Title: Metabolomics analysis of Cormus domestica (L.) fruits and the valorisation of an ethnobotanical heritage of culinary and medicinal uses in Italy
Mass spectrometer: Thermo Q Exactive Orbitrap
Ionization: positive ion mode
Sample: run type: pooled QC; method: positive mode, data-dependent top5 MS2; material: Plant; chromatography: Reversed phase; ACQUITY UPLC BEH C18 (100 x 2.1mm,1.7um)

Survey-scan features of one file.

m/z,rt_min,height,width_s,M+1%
337.1618,6.98,1.0e6,5,-
357.1882,6.98,8.0e5,4,-
216.1592,6.98,5.7e5,3,-
453.2091,7.00,2.7e6,3,-
279.1565,7.00,2.2e6,6,-
355.1724,7.00,1.1e6,5,-
274.2010,7.00,7.1e5,7,-
103.0752,7.00,6.4e5,116,-
302.2324,7.00,5.7e5,4,-
169.1223,7.02,1.2e6,33,-
127.0751,7.02,5.6e5,7,-
261.2058,7.03,2.3e6,6,21
543.4054,7.03,1.2e6,3,55
539.8544,7.03,9.5e5,3,-
565.8610,7.03,7.7e5,3,-
243.1953,7.03,7.0e5,7,-
532.4107,7.03,5.9e5,3,-
257.1745,7.03,5.6e5,8,-
1040.7448,7.04,4.1e6,3,64
528.8589,7.04,2.7e6,3,69
243.0991,7.04,2.2e6,4,-
289.0957,7.04,2.2e6,4,-
234.1697,7.04,1.5e6,4,-
98.9840,7.04,1.4e6,9,-
145.1221,7.04,1.3e6,4,-
236.1853,7.04,1.2e6,4,-
453.3433,7.04,1.1e6,3,-
280.2117,7.04,1.0e6,4,-
266.1961,7.04,9.8e5,4,-
89.0595,7.04,6.2e5,7,-
248.1853,7.04,5.6e5,4,-
233.0911,7.07,1.4e6,7,-
143.0336,7.07,1.3e6,39,-
211.1091,7.07,1.0e6,6,-
183.1742,7.07,6.8e5,3,-
244.2270,7.07,6.8e5,3,-
241.1770,7.08,3.0e6,4,-
162.9914,7.08,1.7e6,104,-
173.9847,7.10,2.9e6,13,-
311.1462,7.10,2.4e6,4,-
177.0882,7.10,1.3e6,4,-
321.1670,7.10,1.1e6,6,-
369.1880,7.12,2.4e6,7,22
313.1618,7.12,2.2e6,5,16
211.1300,7.12,1.2e6,8,-
195.1353,7.12,7.6e5,3,-
305.1357,7.12,6.0e5,5,-
263.1615,7.14,1.2e6,7,-
115.0387,7.14,1.1e6,6,-
427.2299,7.15,2.3e6,6,20
265.1408,7.15,2.0e6,6,-
243.1589,7.15,6.7e5,6,-
265.1772,7.16,3.9e6,6,14
214.0893,7.16,3.7e6,7,10
236.0713,7.16,2.5e6,4,-
241.1770,7.16,1.7e6,3,-
225.1846,7.16,9.9e5,13,-
207.1741,7.16,9.2e5,6,-
149.1323,7.16,7.9e5,6,-
244.2057,7.18,4.0e6,4,18
249.1479,7.18,1.1e6,4,-
217.1195,7.18,8.5e5,3,-
159.1166,7.18,6.3e5,5,-
383.2037,7.19,2.6e6,6,25
283.1880,7.19,1.9e6,3,-
305.1721,7.19,7.4e5,6,-
566.4272,7.19,6.8e5,3,62
279.1565,7.21,6.2e6,4,14
588.4092,7.21,8.9e5,3,66
302.2324,7.21,7.5e5,3,-
277.1409,7.22,3.5e6,5,15
239.1640,7.22,2.8e6,4,-
439.2299,7.22,1.7e6,11,23
115.0387,7.22,1.0e6,3,-
300.2167,7.22,5.9e5,4,-
217.1432,7.23,5.6e6,4,11
203.1275,7.23,3.6e6,4,-
311.1829,7.23,1.3e6,9,-
185.1173,7.23,7.8e5,4,-
469.2404,7.23,6.2e5,5,-
228.2320,7.23,5.8e5,5,-
336.2894,7.23,5.7e5,4,-
353.1932,7.25,1.8e6,4,-
247.0122,7.25,5.6e5,199,-
235.1690,7.26,9.6e5,5,-
265.1045,7.27,5.9e6,3,13
401.2143,7.27,5.7e6,4,21
293.1721,7.27,4.3e6,9,18
113.0595,7.27,2.4e6,5,-
469.2041,7.27,9.1e5,5,-
307.1514,7.29,2.3e6,7,14
209.1507,7.29,1.9e6,4,-
271.1902,7.29,1.1e6,9,-
115.0388,7.29,1.0e6,20,-
285.1693,7.29,9.1e5,7,-
151.1480,7.29,8.7e5,5,-
263.1252,7.29,8.4e5,6,-
169.1585,7.29,5.7e5,6,-
334.2738,7.30,3.6e6,4,23
173.9847,7.30,3.0e6,6,-
261.1459,7.30,2.4e6,3,-
327.1777,7.30,1.1e6,8,-
241.1406,7.31,3.9e6,5,11
144.1381,7.31,2.9e6,4,-
209.1144,7.31,2.7e6,6,11
187.1327,7.31,1.7e6,6,-
367.1724,7.31,1.2e6,33,-
135.0802,7.31,6.1e5,9,-
130.9650,7.31,5.5e5,9,-
239.1620,7.33,4.4e6,5,-
223.1300,7.33,1.7e6,32,12
199.1691,7.33,1.3e6,4,-
201.1483,7.33,8.0e5,7,-
252.1568,7.34,9.5e5,3,-
513.2666,7.34,6.0e5,5,-
230.1748,7.35,9.3e5,3,-
443.2249,7.37,8.6e5,30,-
622.9695,7.37,6.8e5,3,-
195.0779,7.38,2.4e6,3,-
644.9513,7.38,1.3e6,5,85
319.1877,7.38,9.7e5,6,-
173.0960,7.38,8.7e5,3,-
297.2058,7.38,5.7e5,5,-
244.2269,7.39,8.0e5,3,-
283.1880,7.39,7.2e5,8,-
265.1772,7.41,4.3e6,4,17
173.9847,7.42,2.9e6,6,-
389.2506,7.44,1.6e6,7,17
191.1640,7.45,6.9e6,4,9
353.1932,7.45,2.1e6,4,-
192.1381,7.45,1.8e6,4,-
236.2218,7.45,1.5e6,4,-
115.1116,7.45,1.0e6,4,-
173.1535,7.45,5.6e5,3,-
179.1038,7.46,1.9e6,3,-
139.1116,7.46,1.7e6,7,-
157.1221,7.46,1.2e6,5,-
246.1698,7.46,9.4e5,3,-
251.1251,7.48,3.5e6,4,-
241.1773,7.48,9.7e5,4,-
229.1434,7.48,7.9e5,5,-
261.1096,7.48,7.8e5,4,-
295.1515,7.49,2.0e6,6,-
293.1357,7.49,1.6e6,4,-
429.2458,7.49,1.0e6,4,-
179.1066,7.49,7.7e5,3,-
178.1225,7.49,7.6e5,12,-
701.4933,7.50,2.3e6,4,80
255.1565,7.50,1.8e6,6,13
281.1358,7.50,1.6e6,4,-
679.5114,7.50,9.9e5,3,76
690.5024,7.50,9.3e5,3,78
349.1618,7.50,7.2e5,8,-
365.1932,7.52,1.3e6,8,-
221.1507,7.52,1.3e6,4,-
275.1615,7.52,1.3e6,6,-
336.2894,7.52,7.3e5,9,-
237.1457,7.53,2.4e6,4,-
253.1796,7.53,1.1e6,8,-
151.1480,7.53,8.9e5,3,-
215.1640,7.53,7.3e5,6,-
229.1796,7.53,7.1e5,3,-
265.1772,7.54,3.8e6,6,14
272.2582,7.54,8.1e5,8,-
193.1200,7.54,6.9e5,4,-
369.1881,7.56,6.0e6,7,20
241.1408,7.56,2.2e6,5,-
199.1301,7.56,1.5e6,6,-
139.0543,7.56,1.3e6,192,-
163.0388,7.57,3.5e6,4,-
181.0494,7.57,3.2e6,4,-
263.1616,7.57,2.7e6,5,-
385.2194,7.57,1.9e6,5,18
471.2198,7.57,7.6e5,6,-
183.1742,7.57,7.0e5,6,-
268.1541,7.58,1.3e6,3,-
211.1316,7.58,6.2e5,13,-
281.1722,7.60,4.4e6,10,14
265.1408,7.60,1.7e6,5,-
225.1484,7.60,8.1e5,5,-
758.0352,7.61,2.0e6,5,92
173.1646,7.61,1.3e6,3,-
736.0534,7.61,1.3e6,4,80
747.0445,7.61,9.4e5,3,89
141.1272,7.61,8.9e5,7,-
188.2007,7.61,6.8e5,3,-
172.1693,7.62,1.4e6,4,-
115.0388,7.62,8.7e5,6,-
209.1537,7.62,8.3e5,5,-
197.1144,7.62,8.0e5,4,-
395.1673,7.64,1.8e6,4,-
221.1145,7.65,9.7e5,4,-
228.2319,7.65,8.1e5,5,-
239.1250,7.67,2.2e6,4,-
335.1826,7.67,1.4e6,17,-
293.1357,7.67,1.2e6,4,-
179.1068,7.67,8.0e5,6,-
246.2425,7.67,7.2e5,7,-
447.2196,7.68,1.5e6,3,-
173.9847,7.69,3.3e6,18,-
